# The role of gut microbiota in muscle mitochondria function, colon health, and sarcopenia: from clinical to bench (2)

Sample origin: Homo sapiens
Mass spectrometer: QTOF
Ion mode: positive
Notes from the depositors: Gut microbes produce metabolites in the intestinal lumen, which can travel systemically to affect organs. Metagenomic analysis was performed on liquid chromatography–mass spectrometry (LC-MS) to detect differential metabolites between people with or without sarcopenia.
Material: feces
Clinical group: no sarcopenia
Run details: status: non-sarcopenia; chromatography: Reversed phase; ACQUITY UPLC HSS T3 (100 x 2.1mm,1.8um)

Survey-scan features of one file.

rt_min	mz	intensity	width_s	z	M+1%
3.55	269.137	5.0e2	29	-	-
3.55	361.204	3.1e2	7	-	-
3.55	85.065	2.8e2	5	-	-
3.56	345.141	8.7e2	3	-	-
3.56	239.089	6.8e2	5	-	-
3.56	253.144	6.3e2	8	-	-
3.56	441.216	6.0e2	4	-	-
3.56	153.091	4.4e2	11	-	-
3.56	107.049	4.1e2	3	-	-
3.56	199.133	3.5e2	11	-	-
3.56	277.069	7.1e2	2	-	-
3.56	253.105	4.1e2	24	-	-
3.56	169.122	2.7e2	3	-	-
3.57	625.324	7.7e2	3	-	-
3.57	313.165	6.9e2	3	-	-
3.57	306.159	5.5e2	4	-	-
3.57	334.237	4.6e2	2	-	-
3.57	141.040	3.9e2	6	-	-
3.58	625.282	1.1e3	3	-	-
3.58	223.094	5.2e2	38	-	-
3.58	271.152	4.1e2	5	-	-
3.58	151.112	3.1e2	3	-	-
3.58	151.075	2.8e2	4	-	-
3.59	269.175	1.6e3	3	-	-
3.59	285.129	3.2e2	8	-	-
3.60	294.207	6.3e2	3	-	-
3.60	138.055	6.1e2	2	-	-
3.60	182.129	1.2e3	6	-	-
3.60	560.326	8.3e2	2	-	-
3.60	99.044	5.9e2	48	-	-
3.60	263.126	4.4e2	33	-	-
3.60	141.091	3.8e2	14	-	-
3.60	394.165	3.7e2	4	-	-
3.61	453.343	1.1e3	3	-	-
3.61	475.324	6.7e2	2	-	-
3.61	345.186	3.6e2	2	-	-
3.61	195.101	3.6e2	14	-	-
3.62	347.232	9.5e2	3	-	-
3.63	585.287	1.3e3	2	-	-
3.63	255.122	3.7e2	10	-	-
